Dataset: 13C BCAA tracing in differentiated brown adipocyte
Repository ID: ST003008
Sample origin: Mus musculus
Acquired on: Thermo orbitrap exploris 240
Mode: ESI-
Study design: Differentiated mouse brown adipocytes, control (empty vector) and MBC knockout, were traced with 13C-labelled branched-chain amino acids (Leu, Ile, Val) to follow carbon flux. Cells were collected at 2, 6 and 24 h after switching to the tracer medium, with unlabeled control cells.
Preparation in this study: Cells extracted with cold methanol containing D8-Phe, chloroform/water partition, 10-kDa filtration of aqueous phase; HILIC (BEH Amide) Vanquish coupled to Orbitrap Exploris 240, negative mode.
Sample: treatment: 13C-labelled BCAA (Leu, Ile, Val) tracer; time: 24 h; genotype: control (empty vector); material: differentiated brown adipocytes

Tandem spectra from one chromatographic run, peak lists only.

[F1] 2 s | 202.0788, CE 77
strong (>30%): 46.520 55.825 82.872 134.545 139.858

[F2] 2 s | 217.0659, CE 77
strong (>30%): 217.066
medium (5-30%): 49.988 58.922 208.212

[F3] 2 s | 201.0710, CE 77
strong (>30%): 45.280 46.486 47.853 48.671 55.455 68.925 68.932 69.543 71.771 97.431 108.724 116.687 150.718

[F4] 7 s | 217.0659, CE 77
strong (>30%): 217.066
medium (5-30%): 58.984 95.935 109.139 138.174

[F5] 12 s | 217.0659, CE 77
strong (>30%): 217.066
medium (5-30%): 52.015 61.894 83.064 132.082

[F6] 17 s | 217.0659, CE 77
strong (>30%): 217.066
medium (5-30%): 48.945 62.012 78.071 100.052 178.963 179.115 209.103

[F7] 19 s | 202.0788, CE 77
strong (>30%): 46.951 46.967 57.973 193.929

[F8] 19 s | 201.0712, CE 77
strong (>30%): 51.838 54.635 56.948 57.495 71.481 96.954 140.853 143.557 180.679

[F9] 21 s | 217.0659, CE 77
strong (>30%): 217.066
medium (5-30%): 68.432 97.275 117.260 117.345 137.840 141.971 165.245

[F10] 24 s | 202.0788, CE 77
strong (>30%): 50.416 53.318 58.028 62.495 71.937 73.687 79.407 83.541 96.917 197.291

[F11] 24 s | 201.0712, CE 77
strong (>30%): 47.523 49.824 77.312 80.203 87.150 109.126 121.427 152.851

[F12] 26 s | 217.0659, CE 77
strong (>30%): 217.066
medium (5-30%): 67.355 83.225 89.578 96.303 126.609 128.009 135.380

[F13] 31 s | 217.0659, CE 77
strong (>30%): 217.066
medium (5-30%): 53.070 53.919 70.808 106.696 127.235 133.239 155.363

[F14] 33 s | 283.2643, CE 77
strong (>30%): 283.264
weak (<5%): 79.957

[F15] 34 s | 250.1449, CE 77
strong (>30%): 250.145
weak (<5%): 61.988 96.960 206.163

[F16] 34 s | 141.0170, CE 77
strong (>30%): 59.014

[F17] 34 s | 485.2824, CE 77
strong (>30%): 485.282
medium (5-30%): 62.964 79.957 96.960
weak (<5%): 53.921 61.988 78.959 95.952 98.956 122.976 311.169 325.185 421.311 469.250

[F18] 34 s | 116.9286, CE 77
strong (>30%): 99.926 116.929
weak (<5%): 100.926

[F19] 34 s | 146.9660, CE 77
strong (>30%): 61.988
weak (<5%): 45.993

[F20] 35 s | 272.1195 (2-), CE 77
strong (>30%): 96.960
medium (5-30%): 79.957 95.952 152.986 272.120 391.252
weak (<5%): 447.279 449.294

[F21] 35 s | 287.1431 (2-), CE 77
strong (>30%): 96.960 287.143
medium (5-30%): 79.957 477.326
weak (<5%): 95.952 478.328

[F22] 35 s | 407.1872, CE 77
strong (>30%): 325.185
medium (5-30%): 79.957 119.050 183.012
weak (<5%): 96.960

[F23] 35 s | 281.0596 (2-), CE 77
strong (>30%): 79.957 96.960
medium (5-30%): 98.956 241.081 281.060 464.314
weak (<5%): 95.952 482.162

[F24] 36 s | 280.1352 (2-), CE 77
strong (>30%): 96.960 280.135
medium (5-30%): 79.957 463.310
weak (<5%): 95.952 464.314

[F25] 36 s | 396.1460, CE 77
strong (>30%): 311.169
medium (5-30%): 61.988 79.957 96.960 119.050 183.012 254.907
weak (<5%): 295.138

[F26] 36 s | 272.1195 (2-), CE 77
strong (>30%): 96.960
medium (5-30%): 79.957 273.629 449.294
weak (<5%): 95.952 450.298

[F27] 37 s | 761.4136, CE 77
strong (>30%): 146.966 232.134 508.281 509.284 510.288 511.226 511.292 525.281
medium (5-30%): 79.958 169.027 190.886 233.138 245.105 280.114

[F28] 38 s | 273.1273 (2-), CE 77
strong (>30%): 96.960
medium (5-30%): 79.957 98.956 274.628 450.298
weak (<5%): 81.953 95.952 98.964 449.294 451.295

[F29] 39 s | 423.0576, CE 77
strong (>30%): 345.010
medium (5-30%): 266.964

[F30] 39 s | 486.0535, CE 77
strong (>30%): 61.988
weak (<5%): 59.014

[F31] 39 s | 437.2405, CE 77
strong (>30%): 61.988

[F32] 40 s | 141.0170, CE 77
strong (>30%): 59.014

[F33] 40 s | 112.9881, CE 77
strong (>30%): 41.003 68.996 112.988
medium (5-30%): 84.993

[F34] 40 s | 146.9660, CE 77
strong (>30%): 61.988

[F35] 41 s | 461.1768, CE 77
strong (>30%): 59.014
medium (5-30%): 61.988 371.145 401.154
weak (<5%): 94.936

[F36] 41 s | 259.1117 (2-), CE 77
strong (>30%): 96.960 259.112
medium (5-30%): 79.957 421.263
weak (<5%): 95.952 422.266

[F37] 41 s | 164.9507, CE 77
strong (>30%): 149.010
medium (5-30%): 59.967 74.991 75.962 93.001
weak (<5%): 91.022

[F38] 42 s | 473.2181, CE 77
strong (>30%): 59.014

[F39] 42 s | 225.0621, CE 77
strong (>30%): 59.014 208.976
medium (5-30%): 59.967 61.988 74.991 75.962 76.970 93.001 151.924 152.968 165.041
weak (<5%): 116.947 150.989 153.939 209.977

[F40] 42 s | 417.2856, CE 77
strong (>30%): 59.014 61.988
medium (5-30%): 58.919 73.906 79.958 146.966 176.125 189.951 199.180 257.237 257.254 401.020

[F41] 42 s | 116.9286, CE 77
strong (>30%): 116.929
medium (5-30%): 99.926
weak (<5%): 100.926

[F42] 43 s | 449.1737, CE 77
strong (>30%): 61.988
medium (5-30%): 171.139

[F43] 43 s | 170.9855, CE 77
strong (>30%): 79.957

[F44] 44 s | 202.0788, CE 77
strong (>30%): 59.014
medium (5-30%): 79.957 121.030 159.033 160.957
weak (<5%): 61.018 61.988 80.965 96.960 123.046 124.052 158.978 159.057

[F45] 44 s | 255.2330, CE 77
strong (>30%): 255.233
weak (<5%): 255.268

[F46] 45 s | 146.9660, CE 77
strong (>30%): 61.988

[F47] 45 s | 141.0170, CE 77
strong (>30%): 59.014

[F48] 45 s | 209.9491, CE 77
strong (>30%): 61.988 209.949

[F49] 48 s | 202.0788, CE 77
strong (>30%): 158.977
medium (5-30%): 59.014 121.029

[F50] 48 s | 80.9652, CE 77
strong (>30%): 80.965
weak (<5%): 63.963

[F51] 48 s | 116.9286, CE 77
strong (>30%): 99.926 116.929
weak (<5%): 59.014 100.926

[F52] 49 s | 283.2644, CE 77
strong (>30%): 283.264
weak (<5%): 61.988

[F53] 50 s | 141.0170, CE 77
strong (>30%): 59.014

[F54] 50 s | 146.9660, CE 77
strong (>30%): 61.988
weak (<5%): 45.993

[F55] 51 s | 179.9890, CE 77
strong (>30%): 179.989
medium (5-30%): 68.996 79.957
weak (<5%): 45.993 46.910 59.014 61.988 80.015 80.965 135.996 152.035

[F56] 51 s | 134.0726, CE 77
strong (>30%): 80.965 134.073
medium (5-30%): 79.957 89.043 106.078
weak (<5%): 107.050

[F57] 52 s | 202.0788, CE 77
strong (>30%): 158.977
medium (5-30%): 59.014

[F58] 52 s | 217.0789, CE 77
strong (>30%): 59.014 135.076
medium (5-30%): 174.992
weak (<5%): 61.988 80.965

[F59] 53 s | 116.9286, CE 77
strong (>30%): 99.926 116.929
weak (<5%): 59.014

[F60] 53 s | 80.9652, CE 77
strong (>30%): 80.965
weak (<5%): 43.333 43.711 63.962 74.298

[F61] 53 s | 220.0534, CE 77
strong (>30%): 61.988
medium (5-30%): 101.981 135.076

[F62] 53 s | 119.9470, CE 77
strong (>30%): 79.957
medium (5-30%): 61.988
weak (<5%): 45.993 89.966

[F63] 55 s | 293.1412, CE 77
strong (>30%): 135.076
medium (5-30%): 175.068
weak (<5%): 129.056 274.881
